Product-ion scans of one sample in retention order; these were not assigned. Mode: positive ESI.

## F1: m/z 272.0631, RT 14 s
<p m="98.973" h="6"/> <p m="116.986" h="7"/> <p m="118.087" h="17"/> <p m="134.996" h="8"/> <p m="143.020" h="16"/> <p m="156.042" h="100"/> <p m="157.047" h="8"/> <p m="158.995" h="8"/> <p m="161.027" h="14"/> <p m="177.007" h="9"/> <p m="191.020" h="6"/> <p m="201.008" h="10"/> <p m="219.020" h="9"/> <p m="237.031" h="6"/>

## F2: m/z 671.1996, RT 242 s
<p m="137.061" h="8"/> <p m="355.019" h="4"/> <p m="355.082" h="100"/> <p m="356.087" h="18"/> <p m="357.087" h="4"/> <p m="367.079" h="5"/> <p m="491.132" h="35"/> <p m="492.138" h="11"/> <p m="509.145" h="85"/> <p m="510.148" h="29"/> <p m="622.025" h="5"/> <p m="623.033" h="19"/> <p m="671.198" h="8"/>

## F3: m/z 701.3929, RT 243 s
<p m="644.010" h="3"/> <p m="701.393" h="100"/>

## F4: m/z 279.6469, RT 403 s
<p m="86.097" h="25"/> <p m="104.108" h="26"/> <p m="112.990" h="18"/> <p m="124.999" h="63"/> <p m="136.930" h="20"/> <p m="139.034" h="11"/> <p m="154.941" h="19"/> <p m="172.953" h="17"/> <p m="180.956" h="11"/> <p m="184.074" h="100"/> <p m="198.969" h="25"/> <p m="216.980" h="26"/> <p m="228.979" h="12"/> <p m="240.101" h="34"/>

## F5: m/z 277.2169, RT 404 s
<p m="86.097" h="27"/> <p m="104.108" h="51"/> <p m="124.999" h="98"/> <p m="131.001" h="23"/> <p m="136.928" h="22"/> <p m="139.031" h="23"/> <p m="149.006" h="19"/> <p m="154.943" h="39"/> <p m="172.952" h="29"/> <p m="180.956" h="22"/> <p m="184.073" h="100"/> <p m="198.969" h="34"/> <p m="216.978" h="45"/> <p m="240.101" h="37"/>

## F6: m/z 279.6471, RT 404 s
<p m="86.095" h="39"/> <p m="93.072" h="13"/> <p m="104.107" h="25"/> <p m="125.000" h="52"/> <p m="139.031" h="16"/> <p m="146.997" h="13"/> <p m="154.939" h="21"/> <p m="180.955" h="19"/> <p m="181.028" h="15"/> <p m="184.074" h="100"/> <p m="198.969" h="32"/> <p m="216.976" h="24"/> <p m="240.101" h="42"/> <p m="257.104" h="18"/>

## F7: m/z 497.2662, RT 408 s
<p m="195.000" h="12"/> <p m="228.979" h="14"/> <p m="337.208" h="8"/> <p m="337.273" h="35"/> <p m="359.257" h="7"/> <p m="377.264" h="10"/> <p m="417.165" h="7"/> <p m="439.227" h="14"/> <p m="440.234" h="6"/> <p m="455.187" h="9"/> <p m="457.232" h="100"/> <p m="458.234" h="18"/> <p m="473.198" h="91"/> <p m="474.201" h="31"/>

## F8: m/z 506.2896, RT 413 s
<p m="95.087" h="5"/> <p m="98.983" h="4"/> <p m="104.107" h="4"/> <p m="109.100" h="7"/> <p m="147.118" h="4"/> <p m="155.011" h="12"/> <p m="161.137" h="4"/> <p m="173.020" h="12"/> <p m="184.073" h="15"/> <p m="337.274" h="100"/> <p m="338.277" h="11"/> <p m="449.205" h="3"/>

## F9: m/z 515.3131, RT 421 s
<p m="86.097" h="4"/> <p m="104.107" h="45"/> <p m="146.981" h="14"/> <p m="184.074" h="6"/> <p m="216.977" h="4"/> <p m="313.273" h="25"/> <p m="314.279" h="4"/> <p m="459.248" h="100"/> <p m="460.251" h="15"/> <p m="478.261" h="4"/> <p m="478.328" h="12"/> <p m="479.332" h="5"/> <p m="485.778" h="6"/> <p m="515.312" h="10"/>

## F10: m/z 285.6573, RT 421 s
<p m="86.096" h="17"/> <p m="104.107" h="44"/> <p m="112.990" h="27"/> <p m="131.001" h="36"/> <p m="136.930" h="21"/> <p m="149.011" h="19"/> <p m="154.941" h="22"/> <p m="172.952" h="25"/> <p m="184.073" h="100"/> <p m="190.962" h="16"/> <p m="198.969" h="34"/> <p m="216.978" h="44"/> <p m="228.977" h="32"/> <p m="244.025" h="13"/>

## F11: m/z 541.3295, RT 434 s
<p m="104.106" h="14"/> <p m="146.980" h="4"/> <p m="184.073" h="7"/> <p m="339.290" h="5"/> <p m="485.264" h="29"/> <p m="486.272" h="5"/> <p m="504.342" h="4"/> <p m="539.319" h="100"/> <p m="541.326" h="7"/>

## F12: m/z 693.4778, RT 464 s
<p m="184.075" h="10"/> <p m="282.279" h="6"/> <p m="599.496" h="4"/> <p m="693.476" h="100"/>

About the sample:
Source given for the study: food metagenome
Acquired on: maXis
Run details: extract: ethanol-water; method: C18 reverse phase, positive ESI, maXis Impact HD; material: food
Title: GFOP - Food - Plate1-26;28
Accession: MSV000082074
